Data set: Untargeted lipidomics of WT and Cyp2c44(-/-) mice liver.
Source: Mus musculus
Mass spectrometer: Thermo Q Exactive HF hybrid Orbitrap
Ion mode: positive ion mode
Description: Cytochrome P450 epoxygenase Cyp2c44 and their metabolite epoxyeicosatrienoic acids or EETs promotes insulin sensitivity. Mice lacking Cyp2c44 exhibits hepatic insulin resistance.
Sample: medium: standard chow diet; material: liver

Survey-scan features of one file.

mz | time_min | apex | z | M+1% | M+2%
688.4609 | 7.10 | 2.3e6 | - | - | -
521.4560 | 7.10 | 2.1e6 | - | - | -
643.4197 | 7.10 | 2.0e6 | - | - | -
652.4432 | 7.10 | 1.9e6 | - | - | -
516.4615 | 7.10 | 1.8e6 | - | - | -
285.2212 | 7.10 | 1.8e6 | - | - | -
758.5726 | 7.10 | 1.7e6 | - | - | -
603.4252 | 7.10 | 1.6e6 | - | - | -
756.4818 | 7.10 | 1.4e6 | - | - | -
509.4563 | 7.10 | 1.4e6 | - | - | -
530.4774 | 7.10 | 1.3e6 | - | - | -
628.5503 | 7.10 | 1.3e6 | - | - | -
467.4457 | 7.10 | 1.3e6 | - | - | -
686.5571 | 7.10 | 1.3e6 | - | - | -
815.5293 | 7.10 | 1.1e6 | - | - | -
659.4167 | 7.10 | 1.1e6 | - | - | -
458.3848 | 7.10 | 1.0e6 | - | - | -
544.4949 | 7.10 | 9.8e5 | - | - | -
643.4568 | 7.10 | 9.2e5 | - | - | -
594.4359 | 7.10 | 9.1e5 | - | - | -
491.4450 | 7.10 | 8.9e5 | - | - | -
435.3079 | 7.11 | 7.2e6 | 1 | 22 | -
413.2662 | 7.11 | 6.4e6 | - | - | -
480.3141 | 7.11 | 5.1e6 | - | - | -
640.5154 | 7.11 | 4.9e6 | 1 | 45 | -
596.5252 | 7.11 | 4.4e6 | 1 | 30 | -
555.4411 | 7.11 | 4.3e6 | 1 | 39 | -
407.3153 | 7.11 | 4.3e6 | - | - | -
400.3420 | 7.11 | 4.2e6 | - | - | -
756.5195 | 7.11 | 3.8e6 | 1 | 55 | -
636.4486 | 7.11 | 3.8e6 | 1 | 34 | -
622.5051 | 7.11 | 3.5e6 | 1 | 43 | -
472.3630 | 7.11 | 3.3e6 | - | - | -
526.4826 | 7.11 | 3.3e6 | 1 | 33 | -
566.5140 | 7.11 | 3.2e6 | - | - | -
583.4151 | 7.11 | 2.9e6 | - | - | -
614.5363 | 7.11 | 2.9e6 | 1 | 43 | -
299.2007 | 7.11 | 2.8e6 | - | - | -
645.4717 | 7.11 | 2.2e6 | - | - | -
626.5367 | 7.11 | 2.1e6 | - | - | -
826.5583 | 7.11 | 2.1e6 | - | - | -
582.5096 | 7.11 | 2.1e6 | - | - | -
670.4533 | 7.11 | 2.0e6 | - | - | -
612.5208 | 7.11 | 2.0e6 | 1 | 52 | -
661.4302 | 7.11 | 1.9e6 | - | - | -
439.3421 | 7.11 | 1.8e6 | - | - | -
437.3249 | 7.11 | 1.8e6 | - | - | -
408.2226 | 7.11 | 1.8e6 | - | - | -
670.5625 | 7.11 | 1.8e6 | - | - | -
672.4685 | 7.11 | 1.7e6 | - | - | -
455.3729 | 7.11 | 1.6e6 | - | - | -
568.4950 | 7.11 | 1.6e6 | - | - | -
656.5460 | 7.11 | 1.6e6 | - | - | -
395.2770 | 7.11 | 1.6e6 | - | - | -
628.5167 | 7.11 | 1.6e6 | - | - | -
427.3415 | 7.11 | 1.6e6 | - | - | -
353.1572 | 7.11 | 1.6e6 | - | - | -
654.5675 | 7.11 | 1.6e6 | - | - | -
484.4349 | 7.11 | 1.5e6 | - | - | -
590.4789 | 7.11 | 1.5e6 | - | - | -
428.4096 | 7.11 | 1.5e6 | - | - | -
738.4718 | 7.11 | 1.5e6 | - | - | -
397.1837 | 7.11 | 1.5e6 | - | - | -
656.5098 | 7.11 | 1.5e6 | - | - | -
397.3306 | 7.11 | 1.4e6 | - | - | -
621.4333 | 7.11 | 1.4e6 | - | - | -
538.4835 | 7.11 | 1.3e6 | - | - | -
470.3841 | 7.11 | 1.3e6 | - | - | -
712.6098 | 7.11 | 1.3e6 | - | - | -
434.2380 | 7.11 | 1.3e6 | - | - | -
642.5305 | 7.11 | 1.2e6 | - | - | -
600.5199 | 7.11 | 1.2e6 | - | - | -
684.5418 | 7.11 | 1.2e6 | - | - | -
317.2112 | 7.11 | 1.2e6 | - | - | -
696.5790 | 7.11 | 1.2e6 | - | - | -
638.5370 | 7.11 | 1.1e6 | - | - | -
516.3891 | 7.11 | 1.1e6 | - | - | -
538.3864 | 7.11 | 1.1e6 | - | - | -
652.5524 | 7.11 | 1.1e6 | - | - | -
460.3631 | 7.11 | 1.0e6 | - | - | -
714.5885 | 7.11 | 9.7e5 | - | - | -
381.1885 | 7.11 | 9.5e5 | - | - | -
668.5835 | 7.11 | 9.4e5 | - | - | -
726.5892 | 7.11 | 9.4e5 | - | - | -
710.5945 | 7.11 | 9.3e5 | - | - | -
455.2255 | 7.11 | 9.2e5 | - | - | -
686.4847 | 7.11 | 9.1e5 | - | - | -
532.3844 | 7.11 | 9.1e5 | - | - | -
585.5279 | 7.11 | 8.9e5 | - | - | -
202.2162 | 7.12 | 7.4e6 | 1 | 13 | -
462.3793 | 7.12 | 3.2e6 | - | - | -
392.2279 | 7.12 | 2.8e6 | - | - | -
604.4330 | 7.12 | 2.0e6 | - | - | -
376.2330 | 7.12 | 1.8e6 | - | - | -
640.5514 | 7.12 | 1.8e6 | - | - | -
453.3184 | 7.12 | 1.7e6 | - | - | -
557.4571 | 7.12 | 1.7e6 | - | - | -
523.4719 | 7.12 | 1.7e6 | - | - | -
642.4931 | 7.12 | 1.5e6 | - | - | -
448.2539 | 7.12 | 1.5e6 | - | - | -
420.2594 | 7.12 | 1.4e6 | - | - | -
295.1154 | 7.12 | 1.4e6 | - | - | -
636.5569 | 7.12 | 1.3e6 | - | - | -
341.1575 | 7.12 | 1.2e6 | - | - | -
339.1416 | 7.12 | 1.2e6 | - | - | -
461.3963 | 7.12 | 1.2e6 | - | - | -
385.1836 | 7.12 | 1.1e6 | - | - | -
492.2797 | 7.12 | 1.0e6 | - | - | -
476.2851 | 7.12 | 9.6e5 | - | - | -
758.5347 | 7.13 | 4.8e6 | 1 | 47 | 18
456.4408 | 7.13 | 3.3e6 | - | - | -
770.5352 | 7.13 | 3.2e6 | 1 | 47 | -
336.2019 | 7.13 | 2.3e6 | - | - | -
290.1599 | 7.13 | 2.3e6 | - | - | -
348.2017 | 7.13 | 2.0e6 | - | - | -
439.4144 | 7.13 | 1.8e6 | - | - | -
380.2281 | 7.13 | 1.5e6 | - | - | -
364.1965 | 7.13 | 1.4e6 | - | - | -
406.2435 | 7.13 | 1.3e6 | - | - | -
390.2122 | 7.13 | 1.3e6 | - | - | -
418.2435 | 7.13 | 1.3e6 | - | - | -
450.2700 | 7.13 | 1.2e6 | - | - | -
292.1755 | 7.13 | 9.4e5 | - | - | -
456.3679 | 7.15 | 6.6e6 | 1 | 31 | -
536.3709 | 7.15 | 1.6e6 | - | - | -
450.3572 | 7.15 | 1.2e6 | - | - | -
332.2067 | 7.15 | 9.2e5 | - | - | -
648.4858 | 7.16 | 9.6e5 | - | - | -
496.4717 | 7.16 | 9.6e5 | - | - | -
320.2068 | 7.16 | 9.2e5 | - | - | -
398.3418 | 7.18 | 4.1e6 | - | - | -
794.5356 | 7.18 | 2.9e6 | - | - | -
399.1993 | 7.18 | 1.0e6 | - | - | -
596.4534 | 7.18 | 9.9e5 | - | - | -
368.4252 | 7.20 | 6.5e6 | 1 | 29 | -
371.3158 | 7.20 | 4.2e6 | - | - | -
367.3361 | 7.20 | 3.4e6 | - | - | -
388.3423 | 7.20 | 2.9e6 | - | - | -
561.4511 | 7.20 | 1.6e6 | - | - | -
217.0182 | 7.20 | 1.5e6 | - | - | -
461.3240 | 7.20 | 1.4e6 | - | - | -
671.4908 | 7.20 | 9.1e5 | - | - | -
495.3657 | 7.20 | 9.1e5 | - | - | -
702.2154 | 7.21 | 7.2e6 | 1 | 65 | 52
740.6097 | 7.21 | 2.7e6 | - | - | -
570.5099 | 7.21 | 2.2e6 | 1 | 37 | -
575.4652 | 7.21 | 2.1e6 | 1 | 36 | -
627.4249 | 7.21 | 2.0e6 | 1 | 37 | -
942.6443 | 7.21 | 2.0e6 | 1 | 56 | -
531.4385 | 7.21 | 1.1e6 | - | - | -
1299.8712 | 7.21 | 9.0e5 | - | - | -
478.1778 | 7.23 | 4.5e6 | 1 | 40 | -
545.4540 | 7.23 | 3.8e6 | 1 | 36 | -
756.5593 | 7.23 | 3.6e6 | 1 | 43 | -
541.5017 | 7.23 | 3.4e6 | - | - | -
376.3423 | 7.23 | 3.2e6 | - | - | -
755.5621 | 7.23 | 2.9e6 | - | - | -
359.3159 | 7.23 | 2.0e6 | - | - | -
626.4639 | 7.23 | 1.8e6 | - | - | -
627.4641 | 7.23 | 1.5e6 | - | - | -
563.4677 | 7.23 | 9.2e5 | - | - | -
479.3730 | 7.24 | 4.1e6 | 1 | 35 | -
401.3415 | 7.24 | 2.2e6 | - | - | -
420.3083 | 7.24 | 1.9e6 | - | - | -
564.4629 | 7.26 | 6.1e6 | 1 | 36 | -
415.3545 | 7.26 | 5.8e6 | 1 | 25 | -
547.4353 | 7.26 | 4.5e6 | - | - | -
431.3131 | 7.26 | 4.0e6 | 1 | 25 | -
610.5415 | 7.26 | 2.6e6 | 1 | 41 | -
380.3288 | 7.26 | 2.1e6 | 1 | 30 | -
398.3263 | 7.26 | 1.7e6 | - | - | -
409.3314 | 7.26 | 1.6e6 | - | - | -
814.5239 | 7.26 | 1.3e6 | - | - | -
734.4408 | 7.26 | 1.0e6 | - | - | -
447.2872 | 7.26 | 1.0e6 | - | - | -
578.4782 | 7.26 | 9.1e5 | - | - | -
363.3023 | 7.27 | 5.4e6 | 1 | 22 | -
477.4663 | 7.27 | 3.3e6 | - | - | -
495.4770 | 7.27 | 2.9e6 | - | - | -
424.3419 | 7.27 | 2.5e6 | - | - | -
384.3949 | 7.27 | 1.7e6 | - | - | -
592.4940 | 7.27 | 1.7e6 | - | - | -
288.1805 | 7.27 | 1.2e6 | - | - | -
432.3836 | 7.27 | 1.1e6 | - | - | -
322.1861 | 7.27 | 9.1e5 | - | - | -
538.1444 | 7.29 | 6.0e6 | 1 | 48 | 31
790.5249 | 7.29 | 5.3e6 | - | - | -
526.4099 | 7.29 | 2.2e6 | - | - | -
712.4709 | 7.29 | 1.1e6 | - | - | -
482.4199 | 7.29 | 9.6e5 | - | - | -
622.4441 | 7.29 | 9.6e5 | - | - | -
816.5394 | 7.29 | 9.2e5 | - | - | -
396.3106 | 7.30 | 4.1e6 | - | - | -
440.4458 | 7.30 | 2.8e6 | 1 | 33 | -
844.5474 | 7.30 | 1.8e6 | 1 | 47 | -
423.4193 | 7.30 | 1.1e6 | - | - | -
942.5468 | 7.32 | 4.7e6 | 1 | 50 | -
864.5760 | 7.32 | 4.4e6 | 1 | 49 | -
834.5295 | 7.32 | 4.1e6 | 1 | 52 | -
925.5221 | 7.32 | 3.3e6 | 1 | 49 | -
654.5313 | 7.32 | 2.4e6 | 1 | 42 | -
522.4873 | 7.32 | 2.2e6 | - | - | -
900.5958 | 7.32 | 2.2e6 | 1 | 47 | -
850.5265 | 7.32 | 1.7e6 | 1 | 60 | -
626.5726 | 7.33 | 1.7e6 | 1 | 42 | -
444.3680 | 7.33 | 1.6e6 | - | - | -
510.4873 | 7.35 | 7.2e6 | 1 | 36 | -
788.5462 | 7.35 | 4.1e6 | 1 | 50 | -
564.4388 | 7.35 | 3.6e6 | 1 | 35 | -
566.4186 | 7.35 | 3.5e6 | 1 | 32 | -
645.4345 | 7.35 | 2.0e6 | 1 | 42 | -
926.6108 | 7.35 | 1.7e6 | - | - | -
552.5344 | 7.35 | 1.1e6 | - | - | -
899.5850 | 7.35 | 9.4e5 | - | - | -
506.3387 | 7.36 | 8.4e6 | 1 | 32 | -
846.5652 | 7.36 | 6.1e6 | 1 | 54 | -
489.3120 | 7.36 | 5.1e6 | 1 | 33 | -
463.3777 | 7.36 | 3.8e6 | 1 | 27 | -
584.4521 | 7.36 | 2.5e6 | 1 | 39 | -
666.5315 | 7.36 | 2.0e6 | 1 | 43 | -
688.4640 | 7.36 | 1.2e6 | - | - | -
426.4300 | 7.36 | 1.2e6 | - | - | -
802.5558 | 7.36 | 9.4e5 | - | - | -
746.5368 | 7.36 | 9.4e5 | - | - | -
796.5132 | 7.37 | 4.9e6 | 1 | 49 | -
834.5863 | 7.37 | 3.6e6 | 1 | 45 | -
756.5568 | 7.37 | 2.8e6 | 1 | 38 | -
804.5562 | 7.37 | 2.0e6 | 1 | 59 | -
567.3807 | 7.37 | 1.2e6 | - | - | -
580.5296 | 7.37 | 1.1e6 | - | - | -
656.5812 | 7.37 | 1.1e6 | - | - | -
412.3414 | 7.37 | 9.5e5 | - | - | -
510.4513 | 7.39 | 5.7e6 | 1 | 33 | -
589.4462 | 7.39 | 4.9e6 | 1 | 42 | 11
889.5005 | 7.39 | 2.5e6 | 1 | 55 | -
415.3349 | 7.39 | 1.7e6 | - | - | -
221.1320 | 7.39 | 1.6e6 | - | - | -
458.4198 | 7.39 | 1.3e6 | - | - | -
221.1388 | 7.39 | 1.2e6 | - | - | -
664.5151 | 7.39 | 1.0e6 | - | - | -
435.4191 | 7.40 | 7.2e6 | 1 | 33 | -
583.4140 | 7.40 | 4.4e6 | 1 | 38 | 15
528.4979 | 7.40 | 4.3e6 | 1 | 36 | -
539.4455 | 7.40 | 4.3e6 | 1 | 35 | -
557.3991 | 7.40 | 3.7e6 | 1 | 33 | -
526.4096 | 7.40 | 2.0e6 | - | - | -
758.5345 | 7.40 | 1.9e6 | - | - | -
494.3597 | 7.40 | 1.8e6 | - | - | -
496.3990 | 7.40 | 1.1e6 | - | - | -
255.1590 | 7.40 | 9.0e5 | - | - | -
638.4994 | 7.41 | 4.7e6 | 1 | 41 | -
605.4406 | 7.41 | 4.4e6 | - | - | -
784.5498 | 7.41 | 2.9e6 | 1 | 52 | -
536.4666 | 7.41 | 2.0e6 | - | - | -
778.5033 | 7.43 | 4.5e6 | 1 | 48 | -
440.3728 | 7.43 | 4.4e6 | 1 | 25 | -
519.4401 | 7.43 | 3.2e6 | 1 | 33 | -
510.3697 | 7.43 | 3.1e6 | 1 | 35 | -
849.5104 | 7.43 | 2.6e6 | - | - | -
423.3462 | 7.43 | 1.6e6 | - | - | -
822.5323 | 7.43 | 1.5e6 | 1 | 45 | -
435.3466 | 7.43 | 1.3e6 | - | - | -
856.5329 | 7.43 | 9.2e5 | - | - | -
748.5148 | 7.43 | 8.9e5 | - | - | -
312.3259 | 7.45 | 4.4e6 | - | - | -
622.5045 | 7.45 | 3.7e6 | - | - | -
874.5820 | 7.45 | 3.2e6 | 1 | 54 | -
698.4552 | 7.45 | 2.7e6 | - | - | -
456.3674 | 7.45 | 2.7e6 | - | - | -
804.5181 | 7.45 | 2.4e6 | 1 | 48 | -
867.5935 | 7.45 | 1.8e6 | 1 | 47 | -
906.5715 | 7.45 | 1.2e6 | 1 | 52 | -
603.4627 | 7.45 | 1.0e6 | - | - | -
568.4572 | 7.46 | 6.4e6 | 1 | 38 | -
597.4297 | 7.46 | 2.1e6 | 1 | 39 | -
341.3049 | 7.46 | 1.6e6 | - | - | -
854.4980 | 7.46 | 1.3e6 | - | - | -
299.2579 | 7.46 | 1.3e6 | - | - | -
609.4314 | 7.46 | 1.2e6 | - | - | -
656.5089 | 7.46 | 1.1e6 | - | - | -
465.4295 | 7.47 | 2.0e6 | 1 | 35 | -
626.4635 | 7.47 | 1.6e6 | - | - | -
654.4585 | 7.48 | 5.4e6 | 1 | 39 | -
496.3756 | 7.48 | 5.4e6 | 1 | 29 | -
507.4765 | 7.48 | 3.6e6 | 1 | 35 | -
682.5266 | 7.48 | 2.4e6 | 1 | 48 | -
804.5581 | 7.48 | 2.1e6 | - | - | -
666.4949 | 7.48 | 2.0e6 | 1 | 48 | -
542.5135 | 7.48 | 1.3e6 | 1 | 35 | -
260.1493 | 7.48 | 1.0e6 | - | - | -
569.5329 | 7.48 | 9.2e5 | - | - | -
801.5847 | 7.50 | 5.8e6 | - | - | -
854.6568 | 7.50 | 2.9e6 | 1 | 62 | -
505.4608 | 7.50 | 2.6e6 | 1 | 42 | -
457.2706 | 7.50 | 1.6e6 | 1 | 39 | -
856.5740 | 7.50 | 1.5e6 | - | - | -
594.5455 | 7.50 | 1.5e6 | - | - | -
668.4747 | 7.50 | 1.3e6 | - | - | -
642.2110 | 7.50 | 1.3e6 | - | - | -
772.5141 | 7.50 | 1.1e6 | - | - | -
810.5290 | 7.51 | 5.9e6 | 1 | 51 | -
393.3360 | 7.51 | 5.0e6 | - | - | -
410.3625 | 7.51 | 2.6e6 | - | - | -
780.5566 | 7.51 | 2.4e6 | 1 | 48 | -
406.3890 | 7.51 | 2.0e6 | - | - | -
361.2736 | 7.51 | 1.9e6 | - | - | -
832.5346 | 7.51 | 1.6e6 | 1 | 44 | -
598.5405 | 7.51 | 1.5e6 | - | - | -
836.5847 | 7.51 | 1.4e6 | 1 | 41 | -
936.5825 | 7.51 | 1.4e6 | 1 | 57 | -
869.5347 | 7.51 | 1.4e6 | - | - | -
333.2058 | 7.51 | 1.2e6 | - | - | -
843.5207 | 7.51 | 1.1e6 | - | - | -
730.5022 | 7.51 | 9.2e5 | - | - | -
573.4514 | 7.53 | 8.7e6 | 1 | 40 | -
484.4717 | 7.53 | 5.6e6 | 1 | 34 | -
468.3501 | 7.53 | 5.3e6 | 1 | 31 | -
467.4453 | 7.53 | 2.7e6 | 1 | 34 | -
387.2896 | 7.53 | 2.2e6 | - | - | -
777.5810 | 7.53 | 1.6e6 | - | - | -
799.5325 | 7.53 | 1.1e6 | - | - | -
854.5542 | 7.53 | 8.9e5 | - | - | -
454.3887 | 7.54 | 6.0e6 | 1 | 31 | -
554.5143 | 7.54 | 4.5e6 | 1 | 37 | -
470.3834 | 7.54 | 2.6e6 | 1 | 29 | -
419.3495 | 7.54 | 2.2e6 | - | - | -
537.4877 | 7.54 | 2.1e6 | 1 | 36 | -
744.6145 | 7.54 | 9.1e5 | - | - | -
776.2340 | 7.56 | 7.9e6 | 1 | 72 | 54
826.5411 | 7.56 | 6.3e6 | 1 | 52 | 13
608.5611 | 7.56 | 1.7e6 | - | - | -
559.4148 | 7.56 | 1.3e6 | - | - | -
535.4716 | 7.56 | 9.5e5 | - | - | -
539.4453 | 7.57 | 5.5e6 | 1 | 41 | -
762.5082 | 7.57 | 4.8e6 | 1 | 47 | -
624.4502 | 7.57 | 1.6e6 | - | - | -
684.5423 | 7.57 | 9.0e5 | - | - | -
606.4485 | 7.59 | 8.3e6 | 1 | 37 | 13
337.2736 | 7.59 | 6.0e6 | 1 | 26 | -
819.5187 | 7.59 | 3.9e6 | - | - | -
788.5238 | 7.59 | 3.2e6 | 1 | 48 | -
830.4978 | 7.59 | 2.2e6 | 1 | 51 | -
285.2211 | 7.59 | 1.9e6 | - | - | -
870.5487 | 7.59 | 1.8e6 | 1 | 53 | -
750.5084 | 7.59 | 1.2e6 | - | - | -
841.5022 | 7.59 | 1.1e6 | - | - | -
758.5346 | 7.60 | 4.2e6 | 1 | 45 | 14
312.3260 | 7.60 | 2.4e6 | - | - | -
638.5717 | 7.60 | 2.3e6 | 1 | 43 | -
413.8012 | 7.62 | 3.3e6 | 2 | 47 | -
426.8090 | 7.62 | 2.4e6 | 2 | 59 | -
524.3867 | 7.62 | 1.7e6 | - | - | -
591.4822 | 7.62 | 1.3e6 | - | - | -
672.1311 | 7.62 | 9.6e5 | - | - | -
592.4607 | 7.63 | 4.8e6 | 1 | 37 | -
640.4144 | 7.63 | 4.3e6 | 1 | 39 | -
623.3873 | 7.63 | 2.6e6 | - | - | -
898.5431 | 7.63 | 1.8e6 | - | - | -
431.3152 | 7.65 | 4.7e6 | 1 | 31 | -
452.3730 | 7.65 | 2.2e6 | - | - | -
636.4847 | 7.65 | 2.1e6 | - | - | -
552.4399 | 7.65 | 1.1e6 | - | - | -
407.3515 | 7.65 | 1.0e6 | - | - | -
563.5035 | 7.65 | 9.8e5 | - | - | -
387.2892 | 7.65 | 9.7e5 | - | - | -
211.1327 | 7.65 | 9.6e5 | - | - | -
936.5823 | 7.65 | 9.0e5 | - | - | -
816.5763 | 7.66 | 8.8e6 | 1 | 44 | -
666.5311 | 7.66 | 8.0e6 | 1 | 46 | -
668.5464 | 7.66 | 7.8e6 | 1 | 42 | -
629.4404 | 7.66 | 7.8e6 | 1 | 40 | -
640.5147 | 7.66 | 5.0e6 | 1 | 36 | -
642.5309 | 7.66 | 5.0e6 | 1 | 41 | -
786.5651 | 7.66 | 4.0e6 | 1 | 53 | -
441.2969 | 7.66 | 3.9e6 | - | - | -
602.4159 | 7.66 | 3.9e6 | - | - | -
784.4930 | 7.66 | 3.6e6 | 1 | 51 | -
698.5363 | 7.66 | 2.9e6 | 1 | 52 | -
273.2284 | 7.66 | 2.7e6 | - | - | -
784.5893 | 7.66 | 2.0e6 | - | - | -
498.4514 | 7.66 | 1.8e6 | - | - | -
671.4884 | 7.66 | 1.8e6 | - | - | -
748.5494 | 7.66 | 1.7e6 | 1 | 49 | -
696.5219 | 7.66 | 1.7e6 | - | - | -
645.4707 | 7.66 | 1.7e6 | - | - | -
682.4899 | 7.66 | 1.7e6 | 1 | 38 | -
716.5476 | 7.66 | 1.7e6 | 1 | 48 | -
794.5344 | 7.66 | 1.4e6 | 1 | 52 | -
754.5011 | 7.66 | 1.3e6 | - | - | -
353.1569 | 7.66 | 1.1e6 | - | - | -
341.1570 | 7.66 | 1.0e6 | - | - | -
605.3983 | 7.66 | 1.0e6 | - | - | -
589.4838 | 7.66 | 9.9e5 | - | - | -
814.5612 | 7.67 | 9.0e6 | 1 | 45 | -
862.5613 | 7.67 | 7.8e6 | 1 | 54 | -
792.5769 | 7.67 | 5.8e6 | 1 | 49 | 16
675.6772 | 7.67 | 5.6e6 | 1 | 48 | -
756.5193 | 7.67 | 4.7e6 | 1 | 45 | -
659.3909 | 7.67 | 4.3e6 | 1 | 44 | -
347.1851 | 7.67 | 3.5e6 | 1 | 22 | -
